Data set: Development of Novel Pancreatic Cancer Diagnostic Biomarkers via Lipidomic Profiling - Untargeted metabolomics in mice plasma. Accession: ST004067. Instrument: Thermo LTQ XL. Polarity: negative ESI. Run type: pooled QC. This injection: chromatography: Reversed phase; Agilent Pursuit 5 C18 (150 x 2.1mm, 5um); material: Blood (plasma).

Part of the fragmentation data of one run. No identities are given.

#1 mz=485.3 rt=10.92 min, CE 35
"471.6","35" / "470.5","62" / "469.2","61" / "456.7","40" / "455.4","31" / "452.4","8" / "443.3","54" / "442.2","13" / "441.1","42" / "429.6","41" / "428.5","64" / "424.8","9" / "422.4","28" / "421.6","100" / "417.0","87" / "415.8","25" / "411.1","42" / "400.9","17" / "399.4","18" / "396.8","21" / "372.4","17" / "349.1","8" / "340.3","6" / "317.1","6" / "282.6","13" / "280.5","28" / "265.1","8" / "233.2","25" / "222.9","18" / "214.3","17"

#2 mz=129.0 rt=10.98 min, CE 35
"112.9","18" / "110.9","100" / "98.9","18" / "97.9","19" / "96.8","26" / "84.9","97" / "56.8","26"

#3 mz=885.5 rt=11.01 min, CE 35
"865.2","3" / "842.1","6" / "840.1","5" / "838.8","5" / "825.9","29" / "823.7","2" / "817.0","11" / "815.9","9" / "750.7","4" / "749.4","4" / "748.5","4" / "711.1","2" / "619.4","3" / "612.5","3" / "601.6","13" / "600.5","5" / "599.6","23" / "582.4","18" / "581.4","100" / "579.6","8" / "439.3","4" / "420.3","7" / "419.3","53" / "417.5","2" / "315.1","4" / "304.4","7" / "303.2","25" / "297.1","16" / "284.3","6" / "283.4","94" / "281.4","7" / "259.3","3"

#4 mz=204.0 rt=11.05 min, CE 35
"185.2","15" / "174.9","100" / "161.0","54" / "159.2","78" / "147.2","35" / "145.9","41" / "116.2","8" / "107.0","19" / "102.7","14" / "99.0","10" / "75.0","19" / "71.0","9"

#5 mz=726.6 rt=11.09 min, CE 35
"711.7","6" / "689.5","4" / "683.9","3" / "682.7","7" / "682.0","6" / "680.8","59" / "679.8","100" / "677.8","4" / "659.7","3" / "659.0","4" / "657.9","17" / "644.2","3" / "611.6","3" / "592.7","3" / "590.8","11" / "589.9","10" / "589.0","7" / "585.5","3" / "583.3","3" / "547.5","4" / "546.8","4" / "473.7","3" / "279.4","8"

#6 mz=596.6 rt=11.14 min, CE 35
"578.9","23" / "577.4","9" / "567.7","10" / "562.5","10" / "559.2","30" / "553.4","13" / "551.7","23" / "550.6","100" / "536.6","6" / "533.8","56" / "530.0","8" / "529.4","67" / "528.1","43" / "523.6","21" / "510.8","6" / "507.6","28" / "505.7","7" / "504.0","15" / "494.8","17" / "492.5","5" / "491.7","18" / "489.4","9" / "476.6","15" / "462.7","55" / "461.3","13" / "435.6","10" / "377.2","6" / "375.2","10" / "323.7","9" / "307.2","37" / "284.3","10" / "199.1","5" / "195.1","11" / "187.0","10"

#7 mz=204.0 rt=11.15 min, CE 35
"187.2","38" / "185.2","24" / "175.2","24" / "173.4","45" / "171.3","56" / "162.8","19" / "159.9","19" / "159.1","100" / "156.8","21" / "150.7","11" / "148.2","10" / "146.8","24" / "143.0","32" / "134.9","46" / "112.3","20" / "105.1","11"

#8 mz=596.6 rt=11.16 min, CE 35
"579.3","13" / "577.6","9" / "562.6","12" / "561.1","8" / "553.4","11" / "550.7","41" / "549.8","32" / "537.4","13" / "535.9","10" / "534.6","21" / "533.5","18" / "529.5","32" / "528.0","100" / "505.8","21" / "491.3","7" / "479.9","10" / "476.8","10" / "462.7","42" / "460.8","5" / "460.1","16" / "459.2","13" / "450.2","7" / "437.3","4" / "392.9","18" / "383.4","22" / "333.0","16" / "300.8","29" / "284.4","24" / "277.4","14" / "240.2","3"

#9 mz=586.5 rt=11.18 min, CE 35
"554.6","19" / "545.9","3" / "543.5","10" / "542.5","47" / "537.5","6" / "525.3","11" / "520.0","25" / "519.3","100" / "517.4","33" / "515.7","15" / "502.9","5" / "491.8","12" / "473.6","18" / "455.6","7" / "452.1","30" / "450.5","20" / "449.4","75" / "431.5","12" / "427.1","8" / "417.7","10" / "410.5","27" / "409.2","8" / "383.3","22" / "291.2","15"

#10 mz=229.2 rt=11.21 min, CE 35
"229.0","16" / "211.1","43" / "210.2","13" / "202.1","8" / "201.0","23" / "185.2","25" / "184.3","100" / "183.1","55" / "167.1","56" / "161.0","5" / "156.9","10" / "139.3","13" / "125.0","7" / "92.9","44"

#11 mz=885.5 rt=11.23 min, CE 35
"858.1","3" / "841.1","4" / "840.0","7" / "838.0","3" / "828.2","2" / "825.8","19" / "824.8","4" / "824.1","2" / "817.4","5" / "816.1","17" / "750.8","12" / "748.8","6" / "682.0","3" / "648.0","2" / "602.4","4" / "601.4","19" / "600.7","12" / "599.5","25" / "597.6","2" / "582.6","10" / "581.4","72" / "579.6","11" / "440.4","3" / "439.2","4" / "437.3","3" / "420.3","4" / "419.3","62" / "417.3","10" / "315.2","4" / "304.3","8" / "303.4","26" / "297.1","19" / "284.3","8" / "283.4","100" / "281.2","11" / "259.3","3"

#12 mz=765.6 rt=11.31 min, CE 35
"744.6","23" / "732.1","19" / "720.5","26" / "718.7","100" / "717.8","21" / "706.0","15" / "704.8","18" / "703.6","19" / "701.8","23" / "697.6","63" / "688.9","11" / "684.7","10" / "629.5","67" / "628.8","49" / "560.5","17" / "492.9","28" / "491.8","19" / "490.6","56" / "488.6","90" / "485.6","9" / "461.2","23" / "460.4","53" / "459.3","14" / "451.3","13" / "450.5","9" / "449.5","15" / "433.4","26" / "406.8","13" / "392.0","25" / "367.3","16" / "349.6","13" / "346.7","28" / "303.4","14" / "279.2","14" / "259.0","13" / "255.5","35"
